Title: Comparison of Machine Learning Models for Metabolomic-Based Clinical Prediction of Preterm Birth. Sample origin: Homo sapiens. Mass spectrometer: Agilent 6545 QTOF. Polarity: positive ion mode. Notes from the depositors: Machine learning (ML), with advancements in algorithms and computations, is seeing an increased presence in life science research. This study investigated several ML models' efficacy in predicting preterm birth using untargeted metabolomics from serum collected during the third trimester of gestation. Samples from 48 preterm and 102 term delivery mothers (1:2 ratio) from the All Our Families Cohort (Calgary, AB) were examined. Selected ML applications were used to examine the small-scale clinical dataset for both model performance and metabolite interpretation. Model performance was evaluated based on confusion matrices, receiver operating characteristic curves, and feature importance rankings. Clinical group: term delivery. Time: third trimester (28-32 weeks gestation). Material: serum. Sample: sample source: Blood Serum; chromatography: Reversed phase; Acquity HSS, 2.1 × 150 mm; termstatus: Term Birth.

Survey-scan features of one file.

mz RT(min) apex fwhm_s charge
363.161 4.03 1.4e3 3 -
261.069 4.03 5.2e2 3 -
253.104 4.03 2.5e3 4 1
290.159 4.03 9.0e2 4 -
176.105 4.04 5.8e2 3 -
180.100 4.04 1.4e3 8 -
251.088 4.04 1.3e3 4 -
667.377 4.05 1.6e3 8 -
196.058 4.05 1.1e3 3 -
270.190 4.05 7.6e2 3 -
202.084 4.05 6.3e2 3 -
317.155 4.05 5.2e2 7 -
190.084 4.05 1.0e3 3 -
174.112 4.05 7.8e2 3 -
213.073 4.06 4.0e3 3 1
658.367 4.06 6.9e2 14 -
499.288 4.06 5.5e2 3 -
463.290 4.06 1.6e3 3 1
155.107 4.06 9.5e2 5 -
260.185 4.08 8.2e2 3 -
184.170 4.08 5.2e2 3 -
152.107 4.08 5.2e2 4 -
524.283 4.08 2.5e3 7 1
100.076 4.08 2.2e3 9 -
308.688 4.08 9.0e2 10 -
519.316 4.08 6.5e2 18 -
97.065 4.09 1.4e3 6 -
211.058 4.09 9.3e2 4 -
165.049 4.09 5.8e2 5 -
275.080 4.09 2.2e3 5 -
753.449 4.09 1.3e3 2 1
95.086 4.09 1.2e3 6 -
169.086 4.09 1.1e3 5 -
617.371 4.09 7.0e2 13 -
243.120 4.10 4.0e3 5 1
299.146 4.10 3.9e3 6 1
115.041 4.10 1.5e3 4 -
595.328 4.10 9.4e2 15 -
191.128 4.10 8.7e2 5 -
542.301 4.10 2.5e3 18 -
189.014 4.10 1.1e3 4 -
259.115 4.11 2.4e3 5 1
616.369 4.11 2.1e3 12 -
127.039 4.11 1.1e3 3 -
219.099 4.11 8.9e2 3 -
167.032 4.11 5.6e2 4 -
115.075 4.11 5.5e2 7 -
594.325 4.11 3.0e3 13 -
113.024 4.11 9.9e2 3 -
840.453 4.11 5.5e2 17 -
138.054 4.11 5.2e2 3 -
654.347 4.12 2.7e3 6 -
441.246 4.12 2.1e3 5 1
255.120 4.12 1.5e3 12 -
289.125 4.12 1.4e3 3 -
227.125 4.12 1.4e3 6 -
316.686 4.12 7.1e2 5 -
177.050 4.12 6.0e2 5 -
255.084 4.12 1.9e3 3 -
127.056 4.12 1.4e3 4 -
289.152 4.12 1.1e3 20 -
260.166 4.12 1.0e3 3 -
335.659 4.12 8.1e2 5 -
211.144 4.12 7.6e2 4 -
147.031 4.12 7.5e2 42 -
121.101 4.12 5.6e2 3 -
398.204 4.13 9.7e2 8 -
161.561 4.13 6.5e2 4 -
243.138 4.13 6.1e2 3 -
202.084 4.14 2.5e3 3 1
116.107 4.14 1.4e3 3 -
632.364 4.14 1.0e3 5 1
453.230 4.14 6.3e2 6 -
186.068 4.14 2.7e3 3 1
126.091 4.14 6.0e2 5 -
193.084 4.15 4.1e3 4 1
209.129 4.15 7.9e2 3 -
371.227 4.15 6.7e2 4 -
185.115 4.15 5.1e2 3 -
163.073 4.15 1.4e3 4 -
141.091 4.15 7.3e2 7 -
797.439 4.15 5.3e2 20 1
241.104 4.16 3.4e3 5 1
601.319 4.16 8.6e2 8 -
201.110 4.16 1.5e3 4 -
99.080 4.16 1.0e3 4 -
138.043 4.16 7.3e2 3 -
103.528 4.16 6.0e2 3 -
189.050 4.17 2.5e3 3 -
183.032 4.17 1.1e3 3 -
172.550 4.17 7.1e2 3 -
322.212 4.17 6.8e2 7 -
951.521 4.17 5.4e2 16 -
127.075 4.17 1.7e3 5 -
221.128 4.17 1.6e3 3 -
245.185 4.17 1.5e3 3 -
152.036 4.17 1.4e3 4 -
509.272 4.17 1.1e3 19 -
202.597 4.17 9.1e2 3 -
112.533 4.17 7.7e2 4 -
305.148 4.17 6.5e2 3 -
257.099 4.18 1.8e3 3 -
253.154 4.18 1.5e3 3 -
200.164 4.18 1.4e3 3 -
207.107 4.18 1.4e3 3 -
309.081 4.18 8.5e2 3 -
195.063 4.18 6.8e2 3 -
130.050 4.18 5.4e2 3 -
165.052 4.19 2.0e3 3 -
765.417 4.19 1.9e3 18 1
472.241 4.19 8.1e2 7 -
263.053 4.19 6.6e2 3 -
742.398 4.19 5.7e2 20 -
173.081 4.19 5.2e2 3 -
180.066 4.19 3.4e3 3 1
670.377 4.19 3.2e3 14 1
333.147 4.19 2.9e3 4 1
202.047 4.19 1.4e3 3 -
275.138 4.19 8.7e2 3 -
752.433 4.19 8.2e2 13 -
160.134 4.20 2.1e3 3 -
224.029 4.20 1.0e3 3 -
125.060 4.20 9.4e2 5 -
114.128 4.20 7.9e2 3 -
197.115 4.20 3.8e3 5 -
345.179 4.20 1.8e3 4 1
291.168 4.21 1.9e3 6 1
191.030 4.21 7.8e2 4 -
769.435 4.21 7.3e2 14 -
778.445 4.21 8.8e2 10 -
345.082 4.21 7.9e2 6 -
136.562 4.21 7.7e2 6 -
59.049 4.21 6.2e2 5 -
407.188 4.22 1.1e3 3 -
117.091 4.22 8.0e2 6 -
231.098 4.22 6.7e2 5 -
212.117 4.22 5.8e2 5 -
213.012 4.22 5.3e2 3 -
364.222 4.22 1.6e3 15 -
301.095 4.23 1.3e3 3 -
285.130 4.23 8.5e2 8 -
659.361 4.23 7.1e2 6 -
123.081 4.24 3.7e3 4 -
269.136 4.24 3.6e3 4 1
148.562 4.24 1.8e3 3 -
610.320 4.24 1.0e3 7 1
513.302 4.24 9.2e2 4 1
210.170 4.24 7.1e2 6 -
714.402 4.24 6.9e2 20 -
163.084 4.24 5.9e2 3 -
727.436 4.24 1.1e3 13 1
129.091 4.24 9.3e2 4 -
538.301 4.24 6.2e2 10 -
380.253 4.24 5.6e2 3 -
288.181 4.24 5.3e2 4 -
453.242 4.24 5.2e2 2 -
497.272 4.25 2.4e3 23 1
287.145 4.25 8.9e2 6 -
166.086 4.25 6.9e2 6 -
392.201 4.25 6.8e2 9 -
217.098 4.25 1.6e3 3 -
294.085 4.25 1.2e3 6 -
950.518 4.25 8.6e2 18 -
187.096 4.25 5.4e2 6 -
229.104 4.26 2.9e3 12 1
635.351 4.26 2.3e3 7 1
706.396 4.26 9.2e2 16 -
477.230 4.26 5.4e2 4 -
253.141 4.26 1.3e3 4 -
116.551 4.26 1.2e3 6 -
889.513 4.26 6.3e2 11 -
361.153 4.27 2.6e3 5 1
364.724 4.27 7.9e2 12 -
303.155 4.27 1.4e3 3 1
233.126 4.27 5.8e2 3 -
203.139 4.28 2.1e3 4 -
177.052 4.28 1.3e3 4 -
723.403 4.28 9.7e2 15 -
668.362 4.28 9.6e2 19 -
555.313 4.28 8.9e2 19 -
109.064 4.28 5.8e2 5 -
162.128 4.28 5.2e2 4 -
175.034 4.29 3.5e3 7 -
179.155 4.29 6.7e2 3 -
314.217 4.29 3.6e3 3 1
705.393 4.29 2.1e3 14 -
208.095 4.29 1.8e3 3 -
207.063 4.29 1.6e3 19 -
297.190 4.29 1.3e3 3 1
205.084 4.29 9.0e2 4 -
825.469 4.29 7.0e2 18 -
245.136 4.30 2.4e3 3 -
169.086 4.30 2.4e3 7 -
227.089 4.30 2.0e3 4 -
273.130 4.30 1.3e3 4 -
372.220 4.30 9.3e2 7 2
391.192 4.30 8.3e2 8 -
513.267 4.30 7.5e2 13 -
231.059 4.30 7.3e2 6 -
267.176 4.30 5.8e2 6 -
194.116 4.31 2.5e3 3 -
552.314 4.31 2.0e3 5 -
738.422 4.31 1.1e3 22 -
574.358 4.31 1.0e3 6 1
243.120 4.31 9.8e2 11 -
743.431 4.31 5.2e2 9 -
922.524 4.31 3.6e3 8 -
135.081 4.31 7.8e2 4 -
363.198 4.32 3.7e3 4 -
397.243 4.32 9.9e2 3 1
880.503 4.32 7.3e2 13 -
712.387 4.32 6.9e2 16 -
123.091 4.32 5.3e2 15 -
432.280 4.32 3.3e3 3 -
195.099 4.32 2.9e3 6 -
224.127 4.32 1.1e3 7 -
415.253 4.32 5.7e2 3 -
737.419 4.33 3.4e3 21 -
456.248 4.33 1.9e3 4 1
923.526 4.33 1.5e3 13 1
782.448 4.33 1.0e3 18 -
275.137 4.33 1.8e3 4 -
125.071 4.33 1.3e3 3 -
198.047 4.33 9.1e2 3 -
196.051 4.34 2.5e3 3 -
165.102 4.34 1.7e3 3 -
779.432 4.34 8.4e2 23 1
214.105 4.35 1.6e3 3 -
283.115 4.35 1.2e3 12 -
211.133 4.35 6.8e2 4 -
450.743 4.35 5.5e2 9 -
386.204 4.35 1.5e3 3 1
263.150 4.35 7.7e2 3 -
430.747 4.35 7.5e2 12 2
838.503 4.35 5.3e2 11 -
114.092 4.36 2.1e3 4 -
247.142 4.36 1.5e3 3 -
402.199 4.36 5.5e2 9 -
400.220 4.37 1.6e3 14 1
876.489 4.37 1.3e3 23 -
583.310 4.37 8.1e2 7 1
441.739 4.37 5.8e2 12 -
139.076 4.37 2.9e3 6 -
419.757 4.37 1.6e3 12 2
217.099 4.37 7.0e2 4 -
248.126 4.38 2.3e3 3 1
816.460 4.38 1.5e3 13 -
254.108 4.38 1.1e3 8 -
620.340 4.38 1.1e3 16 -
166.122 4.38 4.1e3 3 1
303.141 4.38 2.9e3 6 -
781.445 4.38 2.7e3 15 -
161.058 4.38 7.3e2 4 -
877.486 4.39 6.2e2 19 -
447.734 4.39 5.9e2 10 2
446.726 4.39 5.4e2 11 -
428.255 4.39 5.3e2 11 -
293.084 4.40 2.7e3 3 -
227.089 4.40 1.9e3 4 -
451.214 4.40 7.2e2 3 -
770.430 4.40 5.3e2 15 -
235.070 4.40 1.9e3 3 -
173.108 4.40 1.3e3 4 -
721.388 4.40 1.1e3 6 1
90.507 4.40 9.4e2 52 -
377.178 4.41 8.4e2 4 -
975.581 4.41 6.7e2 6 -
330.226 4.41 5.8e2 5 -
441.246 4.41 5.5e2 4 -
239.089 4.41 3.6e3 5 1
427.754 4.41 9.3e2 10 -
817.463 4.41 6.3e2 17 -
438.740 4.41 6.1e2 11 -
237.068 4.41 5.8e2 3 -
269.185 4.42 5.2e2 5 -
109.101 4.42 1.0e3 5 -
380.254 4.42 9.5e2 3 -
252.067 4.42 7.1e2 4 -
263.125 4.42 5.7e2 3 -
169.120 4.43 1.1e3 3 -
666.381 4.43 8.1e2 19 -
300.180 4.43 7.4e2 4 -
936.536 4.43 5.9e2 17 -
230.084 4.43 5.3e2 3 -
649.368 4.43 5.2e2 15 -
225.073 4.43 2.5e3 5 1
183.101 4.43 2.4e3 5 1
848.487 4.43 2.4e3 25 -
192.099 4.43 1.3e3 4 -
231.090 4.43 1.2e3 3 -
663.382 4.43 1.2e3 10 -
475.792 4.43 1.1e3 12 2
69.070 4.43 1.1e3 3 -
497.774 4.43 7.2e2 12 -
486.281 4.44 1.3e3 13 2
506.277 4.44 1.0e3 13 2
746.419 4.45 1.6e3 10 1
303.167 4.45 1.2e3 13 -
475.290 4.45 1.7e3 13 -
685.423 4.45 5.6e2 8 -
503.269 4.45 5.5e2 13 -
528.289 4.45 5.3e2 19 2
749.382 4.45 5.3e2 3 -
193.084 4.46 3.2e3 5 1
893.515 4.46 8.8e2 17 -
257.099 4.47 1.4e3 6 -
209.115 4.47 9.9e2 5 -
433.280 4.47 8.6e2 4 -
890.501 4.47 6.5e2 26 -
476.304 4.47 2.7e3 3 -
258.131 4.47 1.8e3 8 -
285.130 4.47 1.1e3 4 -
987.558 4.47 1.1e3 17 1
505.271 4.47 7.7e2 12 2
222.110 4.47 6.3e2 3 -
204.100 4.47 6.1e2 5 -
212.119 4.48 2.0e3 3 -
892.512 4.48 1.9e3 15 -
255.120 4.48 1.8e3 8 -
511.288 4.48 1.3e3 20 -
126.091 4.48 1.1e3 3 -
494.275 4.48 8.4e2 12 -
927.528 4.48 7.6e2 13 1
565.190 4.48 7.5e2 4 -
832.459 4.48 6.8e2 4 -
412.219 4.48 5.9e2 5 -
221.078 4.48 5.6e2 13 -
407.224 4.49 2.2e3 4 1
483.286 4.49 1.1e3 9 2
849.489 4.49 9.6e2 25 -
240.180 4.49 8.9e2 3 -
286.201 4.49 8.7e2 3 -
251.088 4.49 6.5e2 18 -
491.321 4.49 6.4e2 13 -
341.216 4.49 2.0e3 3 -
179.068 4.49 1.6e3 5 -
155.107 4.49 7.3e2 7 -
379.171 4.49 6.2e2 3 -
546.216 4.49 5.8e2 3 -
331.172 4.49 5.7e2 6 -
185.128 4.50 9.6e2 3 -
101.060 4.50 8.2e2 7 -
190.085 4.51 5.8e2 4 -
120.081 4.51 5.2e2 3 -
344.194 4.51 1.6e3 5 1
541.815 4.51 1.2e3 11 1
175.074 4.52 2.0e3 4 -
553.309 4.52 1.1e3 15 -
513.269 4.52 5.5e2 2 -
156.081 4.52 2.9e3 4 -
258.242 4.52 1.1e3 3 -
153.091 4.52 7.9e2 8 -
550.308 4.52 5.2e2 13 -
561.811 4.53 1.1e3 12 2
186.112 4.53 6.5e2 3 -
230.139 4.53 6.3e2 5 -
197.115 4.53 3.7e3 4 1
985.570 4.53 3.0e3 15 -
530.825 4.53 1.5e3 11 2
731.408 4.53 1.0e3 12 -
694.378 4.53 7.5e2 10 -
568.537 4.53 5.8e2 5 2
192.100 4.54 2.5e3 3 1
608.340 4.54 2.3e3 18 1
552.806 4.54 1.4e3 11 1
568.790 4.54 8.8e2 4 2
774.449 4.54 7.5e2 14 -
191.029 4.54 7.4e2 3 -
616.342 4.54 5.9e2 21 -
560.805 4.54 8.0e2 8 -
398.751 4.54 5.8e2 9 -
166.086 4.55 2.5e3 4 -
857.487 4.55 1.0e3 10 1
542.316 4.55 7.7e2 12 -
777.449 4.55 6.8e2 24 -
558.802 4.55 5.2e2 12 -
617.847 4.56 8.6e2 10 2
597.850 4.56 6.5e2 13 -
695.385 4.56 6.4e2 10 -
289.159 4.56 6.1e2 5 -
271.115 4.56 5.5e2 11 -
732.410 4.56 5.4e2 19 -
170.118 4.56 9.0e2 4 -
226.144 4.56 5.3e2 3 -
248.126 4.57 3.8e3 3 1
210.110 4.57 1.4e3 4 -
596.289 4.57 9.6e2 4 3
986.573 4.57 1.5e3 18 -
269.099 4.57 1.5e3 3 -
364.221 4.57 6.5e2 3 -
294.691 4.58 1.9e3 5 2
959.555 4.58 1.4e3 23 1
253.141 4.58 1.3e3 6 -
608.842 4.58 8.8e2 9 -
111.081 4.58 8.8e2 7 -
249.109 4.58 7.8e2 4 -
152.071 4.58 6.3e2 6 -
513.269 4.58 5.9e2 3 -
224.128 4.58 1.7e3 3 -
313.664 4.58 1.2e3 3 2
